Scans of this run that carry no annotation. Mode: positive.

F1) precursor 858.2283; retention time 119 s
mz,intensity
156.079,24
171.984,26
196.023,31
214.037,35
591.082,29
804.224,30
822.248,100
823.259,44
824.248,46
858.229,86

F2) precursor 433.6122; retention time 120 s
mz,intensity
107.057,47
126.065,20
143.039,14
144.077,16
171.985,35
196.024,60
214.035,100
214.126,13
367.034,41
385.041,16

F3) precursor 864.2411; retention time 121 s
mz,intensity
126.065,77
171.985,74
196.023,93
214.035,100
367.034,62
580.176,49
591.078,59
593.075,44
768.240,51
804.217,52

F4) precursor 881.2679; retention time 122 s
mz,intensity
196.024,8
591.076,8
790.225,100
791.226,20
804.219,8
826.201,28
850.246,55
851.249,10
864.240,10
866.239,10

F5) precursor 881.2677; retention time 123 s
mz,intensity
196.023,9
591.078,8
790.223,100
791.227,21
804.219,8
826.204,33
850.245,66
851.248,14
864.239,11
866.238,10

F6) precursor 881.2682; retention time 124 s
mz,intensity
171.984,6
196.024,6
214.036,7
790.224,100
791.226,21
826.200,28
850.245,57
851.248,11
864.238,9
866.237,7

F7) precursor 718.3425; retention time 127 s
mz,intensity
282.077,100
283.081,16
284.074,34
310.072,63
311.078,14
312.070,20
437.177,73
438.183,20
439.176,23
564.280,35

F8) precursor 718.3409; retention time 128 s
mz,intensity
282.076,100
283.079,18
284.075,35
310.072,72
311.074,15
312.071,20
437.178,59
438.182,18
439.177,19
564.283,37

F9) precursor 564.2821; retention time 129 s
mz,intensity
164.084,8
190.067,11
282.076,100
283.079,13
284.073,35
310.073,25
312.068,9
345.186,15
437.180,22
439.322,8

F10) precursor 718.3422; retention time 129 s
mz,intensity
282.076,100
283.079,16
284.074,28
310.072,62
312.070,21
437.178,57
438.181,14
439.175,18
564.282,29
566.280,12

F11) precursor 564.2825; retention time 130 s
mz,intensity
121.039,11
282.076,100
283.080,15
284.075,32
310.070,36
312.071,9
327.175,10
345.183,9
437.177,25
439.171,9

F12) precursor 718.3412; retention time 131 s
mz,intensity
282.077,100
283.080,16
284.073,30
310.072,69
312.071,24
437.178,59
438.182,14
439.177,19
564.282,34
566.281,12

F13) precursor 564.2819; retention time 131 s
mz,intensity
121.037,6
162.070,9
282.076,100
283.082,13
284.074,26
310.073,36
311.075,9
312.069,10
437.179,16
439.185,7

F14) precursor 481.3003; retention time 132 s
mz,intensity
133.076,4
161.074,11
178.102,35
179.104,5
238.128,17
343.190,6
345.204,22
416.272,7
448.301,7
481.299,100

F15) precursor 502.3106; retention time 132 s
mz,intensity
232.152,1
306.192,1
343.147,1
410.260,2
411.263,1
428.273,1
442.287,13
443.292,4
444.294,1
502.311,100

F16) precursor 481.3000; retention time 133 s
mz,intensity
161.074,7
178.102,20
179.104,2
238.127,12
343.192,5
345.205,18
346.207,3
416.273,4
448.300,5
481.300,100

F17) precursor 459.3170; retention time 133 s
mz,intensity
136.051,49
137.055,5
153.079,14
168.080,100
169.084,11
185.108,62
186.111,7
321.207,12
323.222,41
324.224,10

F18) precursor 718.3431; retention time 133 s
mz,intensity
282.077,100
283.079,17
284.074,30
310.073,76
311.076,14
312.070,23
437.178,67
438.182,16
439.177,24
564.282,36

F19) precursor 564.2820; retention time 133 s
mz,intensity
121.038,10
190.067,10
282.077,100
283.081,10
284.075,28
310.073,37
311.075,9
312.069,13
437.176,16
439.176,9

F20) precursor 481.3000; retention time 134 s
mz,intensity
161.074,4
178.102,12
238.128,6
343.189,6
344.193,2
345.205,18
346.207,4
416.273,3
448.302,2
481.300,100

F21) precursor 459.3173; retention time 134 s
mz,intensity
136.051,51
137.054,5
153.079,13
168.080,100
169.084,11
185.108,60
186.112,7
321.207,12
323.222,42
324.226,8

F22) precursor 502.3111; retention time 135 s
mz,intensity
164.083,1
306.190,1
323.224,1
343.146,1
410.259,2
428.274,1
442.287,11
443.290,3
460.302,1
502.311,100

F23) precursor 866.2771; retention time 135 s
mz,intensity
390.123,7
481.302,11
595.164,8
770.278,15
771.281,8
806.253,45
807.256,21
808.258,24
864.262,10
866.276,100

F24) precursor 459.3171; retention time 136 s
mz,intensity
136.051,52
137.054,4
153.079,13
168.080,100
169.084,10
185.108,58
186.112,7
321.206,18
323.222,33
324.225,8

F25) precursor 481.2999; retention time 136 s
mz,intensity
161.074,1
178.102,4
238.128,2
343.190,9
344.194,2
345.205,14
346.208,3
448.302,1
479.284,2
481.300,100

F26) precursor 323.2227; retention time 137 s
mz,intensity
108.053,5
136.051,87
137.053,6
153.079,5
168.080,100
169.083,9
185.107,17

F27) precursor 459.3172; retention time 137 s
mz,intensity
136.051,49
137.054,4
153.079,13
168.080,100
169.083,10
185.108,54
186.112,6
321.206,20
323.222,25
324.225,5

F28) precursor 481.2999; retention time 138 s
mz,intensity
161.074,1
178.102,4
238.127,1
343.190,12
344.193,3
345.206,11
346.208,2
416.275,1
479.283,3
481.300,100

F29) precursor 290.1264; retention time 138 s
mz,intensity
99.014,53
133.064,3
149.061,7
164.085,100
165.089,12

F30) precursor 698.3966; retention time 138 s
mz,intensity
99.015,20
164.085,100
165.088,12
224.148,4
262.129,11
290.126,93
291.130,17
417.232,21
418.236,6

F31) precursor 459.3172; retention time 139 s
mz,intensity
136.051,52
153.079,12
168.080,100
169.084,12
185.108,61
186.112,7
321.206,26
322.210,7
323.222,33
324.225,6

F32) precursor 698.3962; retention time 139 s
mz,intensity
99.014,20
164.085,100
165.088,11
224.148,3
262.130,11
290.126,93
291.130,17
417.232,19
418.236,6

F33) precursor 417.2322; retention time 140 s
mz,intensity
99.014,21
121.038,5
164.085,100
165.088,12
290.126,12

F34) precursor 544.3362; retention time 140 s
mz,intensity
99.014,23
128.082,4
156.079,5
164.085,100
165.088,11
224.147,14
262.130,7
290.126,48
291.129,9
417.232,6

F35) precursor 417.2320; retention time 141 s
mz,intensity
99.015,21
121.038,3
164.085,100
165.089,11
290.126,11

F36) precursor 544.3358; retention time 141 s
mz,intensity
99.014,24
128.081,4
156.079,6
164.085,100
165.088,11
224.148,14
262.129,7
290.126,52
291.129,10
417.232,5

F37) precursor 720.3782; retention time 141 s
mz,intensity
282.077,6
284.073,2
310.073,6
312.071,2
312.109,5
431.239,5
437.180,4
439.176,1
564.283,2
720.379,100

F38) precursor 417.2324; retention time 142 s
mz,intensity
99.015,22
121.038,3
164.085,100
165.088,12
290.125,11

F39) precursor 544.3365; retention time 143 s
mz,intensity
99.015,21
128.082,4
156.080,5
164.085,100
165.088,11
224.148,14
262.130,7
290.126,46
291.129,8
417.232,4

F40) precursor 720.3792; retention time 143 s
mz,intensity
282.077,5
284.074,2
310.073,4
312.073,1
312.110,4
431.240,5
432.244,1
437.179,3
564.281,1
720.379,100

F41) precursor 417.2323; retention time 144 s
mz,intensity
99.014,21
121.038,3
164.085,100
165.088,11
262.129,3
290.126,11

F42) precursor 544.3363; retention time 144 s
mz,intensity
99.015,22
128.081,5
156.080,6
164.085,100
165.088,11
224.147,12
262.130,7
290.126,45
291.129,9
417.232,5

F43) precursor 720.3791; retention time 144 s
mz,intensity
282.076,4
284.075,1
310.073,3
312.072,1
312.110,4
431.239,5
432.240,1
437.178,3
564.281,2
720.378,100

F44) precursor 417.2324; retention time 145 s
mz,intensity
99.015,24
121.038,3
164.085,100
165.088,12
290.126,10

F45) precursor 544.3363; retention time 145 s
mz,intensity
99.014,21
128.081,5
156.079,6
164.085,100
165.089,11
224.148,14
262.130,8
290.127,47
291.130,9
417.231,4

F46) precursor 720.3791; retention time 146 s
mz,intensity
282.077,2
284.073,1
310.072,3
312.070,1
312.110,5
431.240,5
432.243,1
437.178,2
564.278,1
720.379,100

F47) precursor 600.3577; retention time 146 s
mz,intensity
128.082,100
129.084,8
156.079,81
157.083,7
164.084,20
283.190,18
284.191,5
446.294,20
447.301,5
543.325,7

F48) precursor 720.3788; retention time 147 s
mz,intensity
282.077,2
310.073,1
312.109,5
313.113,1
431.240,6
432.239,1
437.178,1
556.256,1
622.338,1
720.379,100

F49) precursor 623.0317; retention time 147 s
mz,intensity
393.964,18
413.970,12
415.965,11
455.983,14
475.990,17
477.985,35
540.003,87
541.007,9
558.015,30
623.032,100

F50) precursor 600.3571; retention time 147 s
mz,intensity
100.083,7
128.081,100
129.085,7
156.079,92
157.083,10
164.085,18
224.146,4
283.189,29
319.190,7
446.296,18

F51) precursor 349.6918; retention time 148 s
mz,intensity
99.014,53
100.082,5
128.081,100
129.085,8
156.079,45
157.083,3
164.085,49
165.088,5
283.188,5

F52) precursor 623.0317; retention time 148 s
mz,intensity
331.943,11
393.963,18
413.971,11
415.966,12
455.982,16
475.990,18
477.986,30
540.004,82
558.015,29
623.031,100

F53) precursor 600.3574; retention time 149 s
mz,intensity
100.083,6
128.081,94
129.085,9
156.079,100
157.083,5
164.085,21
255.198,4
283.188,26
446.297,18
543.330,4

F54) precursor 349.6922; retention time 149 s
mz,intensity
99.015,51
100.083,4
128.081,100
129.085,7
156.079,45
157.083,3
164.085,52
165.089,5
283.189,5
290.124,3

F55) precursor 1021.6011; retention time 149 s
mz,intensity
279.038,1
481.299,1
548.350,1
720.383,1
721.385,1
1021.601,100

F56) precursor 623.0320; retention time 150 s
mz,intensity
331.945,10
393.964,23
413.971,14
415.967,13
455.984,19
475.990,20
477.986,38
540.004,93
558.016,32
623.032,100

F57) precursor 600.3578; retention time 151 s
mz,intensity
128.081,95
129.086,9
156.079,100
157.083,10
164.085,27
283.190,31
284.196,7
361.166,7
446.297,11
543.326,8

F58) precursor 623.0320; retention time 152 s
mz,intensity
331.944,10
393.963,18
413.971,10
415.967,12
455.982,17
475.991,18
477.985,33
540.004,87
558.015,27
623.032,100

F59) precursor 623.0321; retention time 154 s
mz,intensity
331.945,10
393.963,18
413.970,11
415.966,10
455.982,16
475.990,17
477.986,30
540.004,81
558.015,26
623.032,100

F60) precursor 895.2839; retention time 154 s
mz,intensity
140.083,11
196.024,12
591.078,11
804.240,100
805.243,18
840.217,28
864.262,84
865.266,17
878.257,14
880.256,13

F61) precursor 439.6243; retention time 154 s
mz,intensity
107.057,63
140.082,25
143.038,14
158.094,19
171.985,46
196.024,75
214.036,100
215.041,14
367.034,42
385.045,24

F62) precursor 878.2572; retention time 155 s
mz,intensity
140.082,76
171.985,58
196.024,100
200.110,35
214.036,93
367.033,56
591.077,54
593.076,39
594.192,39
818.234,38

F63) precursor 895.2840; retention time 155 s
mz,intensity
196.023,11
214.035,12
591.077,10
804.240,100
805.244,23
840.218,28
864.262,83
865.265,17
878.255,14
880.257,13

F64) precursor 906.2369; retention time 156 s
mz,intensity
804.241,21
805.245,25
806.239,67
807.240,45
865.265,19
866.263,47
867.262,38
902.238,53
903.240,100
904.237,89

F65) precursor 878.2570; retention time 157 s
mz,intensity
140.083,76
171.985,59
196.024,99
200.109,47
214.036,100
367.033,50
591.078,56
593.073,41
594.192,41
818.234,42

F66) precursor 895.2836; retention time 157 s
mz,intensity
140.083,11
196.024,13
591.079,9
804.239,100
805.244,21
840.219,29
864.263,84
865.264,16
878.255,14
880.259,12

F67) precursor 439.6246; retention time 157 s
mz,intensity
107.057,49
140.083,24
158.094,25
171.986,49
196.024,71
197.028,11
214.035,100
215.042,12
367.033,47
385.046,34

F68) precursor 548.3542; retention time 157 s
mz,intensity
306.197,15
428.272,43
429.275,11
460.303,18
461.301,10
494.003,5
516.328,31
517.336,9
546.339,31
548.354,100

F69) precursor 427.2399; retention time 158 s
mz,intensity
95.020,5
121.036,7
131.059,7
143.059,5
157.019,10
159.019,8
159.092,5
307.192,16
367.216,100
368.218,41

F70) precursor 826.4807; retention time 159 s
mz,intensity
142.062,40
199.125,26
270.193,42
359.133,29
383.283,100
384.286,27
444.190,74
445.193,22
557.277,37
826.480,25

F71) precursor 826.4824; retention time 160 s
mz,intensity
142.062,43
199.125,27
270.193,32
359.133,31
383.283,100
384.287,28
444.191,68
445.194,23
557.276,39
826.481,22

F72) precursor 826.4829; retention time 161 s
mz,intensity
142.062,42
199.125,32
229.138,20
270.193,36
359.134,31
383.283,100
384.286,27
444.190,73
557.278,41
826.482,22

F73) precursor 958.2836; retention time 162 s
mz,intensity
862.284,34
863.294,11
864.286,23
865.282,7
898.257,13
900.256,11
922.305,35
923.322,11
924.306,18
958.283,100

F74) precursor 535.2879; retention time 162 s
mz,intensity
276.179,8
308.135,12
330.197,8
380.158,10
408.185,100
409.186,26
410.182,22
411.186,8
462.280,17
535.291,65

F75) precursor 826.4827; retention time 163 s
mz,intensity
142.062,38
199.125,53
270.192,35
359.134,37
383.283,100
384.285,26
444.190,65
445.193,21
557.277,47
826.481,20

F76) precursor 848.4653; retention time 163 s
mz,intensity
137.108,1
156.080,2
448.192,3
449.188,1
575.293,1
579.265,3
694.329,13
695.328,5
696.325,2
848.464,100

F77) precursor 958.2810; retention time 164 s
mz,intensity
862.288,30
863.285,19
864.283,25
898.263,14
900.257,13
922.305,48
923.309,17
924.305,22
925.303,11
958.284,100

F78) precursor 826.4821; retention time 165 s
mz,intensity
142.062,23
199.125,100
270.193,33
359.133,37
383.283,63
430.174,25
444.190,45
468.337,25
557.278,47
826.480,26

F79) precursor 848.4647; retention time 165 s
mz,intensity
448.199,1
470.165,1
579.260,2
580.262,1
694.327,14
695.330,7
696.331,2
697.331,1
845.495,1
848.465,100

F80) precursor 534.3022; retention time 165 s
mz,intensity
194.060,10
308.135,24
324.130,13
330.195,17
380.160,37
408.185,27
462.278,31
463.281,13
516.292,11
534.301,100

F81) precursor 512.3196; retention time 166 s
mz,intensity
70.031,18
109.072,26
165.142,60
193.140,21
262.203,40
300.131,27
302.148,100
303.152,24
494.308,81
495.310,34

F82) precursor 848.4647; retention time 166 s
mz,intensity
470.167,2
534.299,1
579.261,4
580.262,1
597.273,1
694.326,19
695.329,7
696.330,2
846.465,1
848.465,100

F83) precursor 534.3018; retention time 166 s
mz,intensity
308.135,32
324.131,12
330.193,22
380.160,44
408.184,11
444.266,16
462.278,42
463.280,11
516.289,12
534.301,100

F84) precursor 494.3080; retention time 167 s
mz,intensity
95.056,21
109.073,32
114.027,17
165.143,53
193.140,17
262.204,36
300.134,17
302.149,100
303.151,21
494.308,70

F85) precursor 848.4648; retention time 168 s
mz,intensity
470.167,1
579.260,3
580.266,2
597.275,1
694.326,20
695.331,8
696.332,3
848.466,100

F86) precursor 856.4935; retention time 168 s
mz,intensity
156.079,15
183.128,18
211.126,40
243.155,16
270.193,28
397.299,100
398.302,26
442.174,29
460.185,17
569.278,23

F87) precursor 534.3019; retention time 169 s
mz,intensity
194.059,10
308.136,30
324.131,13
330.194,20
380.161,44
444.265,11
462.279,36
463.283,15
516.289,11
534.301,100

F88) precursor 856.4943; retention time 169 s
mz,intensity
121.038,14
156.079,15
183.129,21
211.127,38
243.155,15
270.192,29
397.299,100
398.302,25
442.175,33
569.277,22

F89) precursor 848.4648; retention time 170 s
mz,intensity
470.169,1
579.260,4
580.272,1
581.258,1
597.269,1
694.325,18
695.330,6
696.327,2
846.452,1
848.465,100

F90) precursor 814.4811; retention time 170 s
mz,intensity
116.043,46
128.081,34
156.080,93
213.142,40
270.192,100
359.134,67
371.283,67
430.175,65
444.189,73
571.294,50

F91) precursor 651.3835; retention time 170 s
mz,intensity
210.131,11
297.119,8
365.150,16
397.176,34
398.178,7
492.251,5
524.282,9
619.358,8
620.360,4
651.383,100

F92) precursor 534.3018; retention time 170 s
mz,intensity
194.059,13
308.135,27
324.130,12
330.193,19
380.160,42
444.266,10
462.279,38
463.283,12
516.290,10
534.302,100

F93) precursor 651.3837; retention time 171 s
mz,intensity
210.131,15
265.090,4
297.118,13
365.149,19
397.177,44
398.182,8
492.255,7
524.281,11
619.357,10
651.383,100

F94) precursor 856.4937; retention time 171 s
mz,intensity
156.079,17
183.128,17
211.127,36
243.155,13
270.192,28
397.299,100
398.303,26
442.174,33
569.276,22
838.480,13

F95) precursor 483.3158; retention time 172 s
mz,intensity
283.249,5
343.190,8
344.197,2
347.222,13
348.223,4
372.244,6
373.252,1
446.195,2
481.300,5
483.315,100

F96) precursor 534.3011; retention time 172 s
mz,intensity
308.136,33
324.129,10
330.194,26
380.160,39
381.162,10
444.266,17
462.279,40
463.282,11
516.290,10
534.302,100

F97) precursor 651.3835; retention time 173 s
mz,intensity
210.131,16
265.090,6
297.118,11
365.149,17
397.177,40
398.181,10
492.254,8
524.281,13
619.358,7
651.383,100

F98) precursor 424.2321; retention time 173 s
mz,intensity
120.075,16
320.248,20
356.226,100
357.229,21
358.224,27
370.243,34
371.246,7
372.241,10
388.253,7
392.205,11

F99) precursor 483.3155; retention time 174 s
mz,intensity
105.042,2
283.249,2
343.189,12
344.193,3
347.220,10
348.226,3
372.245,6
373.247,2
481.302,3
483.315,100

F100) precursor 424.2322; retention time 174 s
mz,intensity
120.075,16
320.248,15
356.226,100
357.229,22
358.224,28
370.243,32
371.246,7
372.240,9
388.254,7
392.204,11

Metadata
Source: Moorena bouillonii
MS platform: impact HD
Material: cyanobacterial biomass
Latitude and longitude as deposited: 13.25 N, 144.65 E
Setting: Guam
Extract: dichloromethane-methanol (2:1)
Shrimp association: shrimp
Project: Moorena bouillonii extracts
